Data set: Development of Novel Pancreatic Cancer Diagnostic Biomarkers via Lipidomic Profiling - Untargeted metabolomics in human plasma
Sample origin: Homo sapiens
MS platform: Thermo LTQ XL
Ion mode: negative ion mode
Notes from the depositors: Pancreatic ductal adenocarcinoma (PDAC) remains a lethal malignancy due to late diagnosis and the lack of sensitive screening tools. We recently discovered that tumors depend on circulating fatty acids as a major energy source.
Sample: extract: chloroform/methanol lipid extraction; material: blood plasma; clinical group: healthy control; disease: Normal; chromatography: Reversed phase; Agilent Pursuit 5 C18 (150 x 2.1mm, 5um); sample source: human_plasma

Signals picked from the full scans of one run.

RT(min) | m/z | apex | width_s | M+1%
1.14 | 179.1 | 1.4e6 | 12 | -
1.14 | 225.1 | 1.4e6 | 12 | -
1.14 | 105.0 | 7.4e5 | 10 | -
1.14 | 170.9 | 6.6e5 | 8 | -
1.14 | 228.9 | 5.9e5 | 7 | -
1.14 | 230.9 | 3.4e5 | 6 | -
1.15 | 296.9 | 2.8e5 | 6 | -
1.17 | 238.9 | 6.0e5 | 8 | -
1.18 | 129.0 | 3.0e5 | 6 | -
1.20 | 113.0 | 2.9e6 | 8 | -
1.20 | 181.0 | 5.8e5 | 7 | -
1.20 | 249.0 | 4.6e5 | 6 | -
1.21 | 157.0 | 5.8e5 | 8 | -
1.25 | 420.2 | 3.6e5 | 4 | -
1.26 | 147.0 | 5.4e5 | 7 | -
1.27 | 89.0 | 6.6e5 | 10 | -
1.29 | 167.0 | 2.6e5 | 5 | -
1.29 | 187.0 | 1.7e5 | 13 | -
1.29 | 210.8 | 2.5e5 | 8 | -
1.29 | 208.8 | 1.7e5 | 5 | -
1.30 | 150.9 | 4.2e5 | 18 | -
1.30 | 152.9 | 4.1e5 | 17 | -
1.34 | 367.2 | 1.2e6 | 3 | -
1.34 | 129.1 | 7.1e5 | 5 | -
1.43 | 369.2 | 2.1e5 | 5 | -
1.48 | 160.8 | 1.1e6 | 22 | -
1.48 | 162.8 | 1.0e6 | 23 | -
1.48 | 197.8 | 7.2e5 | 37 | -
1.48 | 195.8 | 5.5e5 | 23 | -
1.48 | 164.8 | 3.5e5 | 22 | -
1.48 | 199.8 | 3.4e5 | 27 | -
1.48 | 344.0 | 2.0e5 | 64 | -
1.48 | 154.9 | 2.0e5 | 17 | -
1.73 | 105.0 | 1.5e5 | 5 | -
1.74 | 420.2 | 5.1e6 | 11 | 25
1.74 | 410.2 | 4.1e6 | 17 | 23
1.74 | 412.2 | 1.3e6 | 16 | 25
1.74 | 374.2 | 5.5e5 | 11 | -
1.82 | 91.0 | 1.7e6 | 3 | -
1.91 | 154.9 | 1.4e5 | 14 | -
2.02 | 351.1 | 1.4e5 | 5 | -
2.03 | 293.2 | 1.1e6 | 8 | 17
2.03 | 329.2 | 3.8e5 | 9 | -
2.04 | 191.1 | 5.4e5 | 7 | -
2.05 | 255.8 | 2.4e5 | 26 | -
2.12 | 257.8 | 2.3e5 | 26 | -
2.12 | 219.8 | 1.6e5 | 24 | -
2.12 | 221.8 | 9.9e4 | 10 | -
2.14 | 154.9 | 9.9e4 | 25 | -
2.19 | 232.9 | 8.1e4 | 47 | -
2.22 | 105.0 | 1.8e5 | 69 | -
2.26 | 187.0 | 5.9e4 | 24 | -
2.26 | 166.9 | 5.8e4 | 2 | -
2.29 | 141.0 | 6.0e4 | 3 | -
2.33 | 103.0 | 5.5e5 | 84 | -
2.33 | 164.9 | 2.0e5 | 68 | -
2.33 | 119.9 | 6.5e4 | 11 | -
2.44 | 91.0 | 1.0e6 | 5 | -
2.44 | 267.1 | 1.5e5 | 6 | -
2.44 | 169.0 | 1.1e5 | 105 | -
2.44 | 160.9 | 9.1e4 | 19 | -
2.44 | 141.0 | 8.6e4 | 24 | -
2.44 | 228.9 | 7.9e4 | 11 | -
2.45 | 213.0 | 2.4e5 | 108 | -
2.59 | 91.0 | 5.3e5 | 4 | -
2.62 | 265.1 | 8.8e4 | 9 | -
2.63 | 119.9 | 6.2e4 | 8 | -
2.67 | 233.2 | 3.0e5 | 7 | -
2.78 | 215.2 | 8.9e4 | 8 | -
2.81 | 239.2 | 5.1e4 | 2 | -
2.92 | 91.0 | 7.0e5 | 4 | -
2.92 | 175.0 | 3.0e5 | 65 | -
2.92 | 181.0 | 2.6e5 | 41 | -
2.92 | 170.9 | 1.3e5 | 55 | -
2.92 | 242.9 | 1.3e5 | 49 | -
2.92 | 311.2 | 1.2e5 | 10 | -
2.92 | 238.9 | 1.1e5 | 52 | -
2.92 | 159.0 | 9.3e4 | 42 | -
2.92 | 141.0 | 8.8e4 | 6 | -
3.09 | 391.3 | 6.3e6 | 7 | 24
3.09 | 427.3 | 1.3e6 | 6 | 25
3.09 | 459.3 | 3.7e5 | 8 | 26
3.09 | 449.3 | 2.4e5 | 7 | -
3.09 | 454.3 | 1.4e5 | 5 | -
3.12 | 91.0 | 4.4e5 | 11 | -
3.16 | 170.9 | 7.8e4 | 21 | -
3.17 | 325.2 | 1.0e5 | 11 | -
3.18 | 241.2 | 1.4e5 | 6 | -
3.22 | 250.1 | 5.2e5 | 6 | 14
3.25 | 376.2 | 6.4e4 | 4 | -
3.31 | 242.9 | 8.5e4 | 25 | -
3.31 | 201.1 | 5.0e4 | 5 | -
3.32 | 323.2 | 5.4e5 | 5 | -
3.32 | 313.1 | 3.2e5 | 5 | -
3.33 | 277.2 | 1.4e5 | 5 | -
3.33 | 315.1 | 1.1e5 | 5 | -
3.39 | 91.0 | 3.5e5 | 4 | -
3.40 | 113.0 | 1.3e6 | 82 | -
3.40 | 249.0 | 1.6e5 | 31 | -
3.40 | 339.2 | 1.3e5 | 8 | -
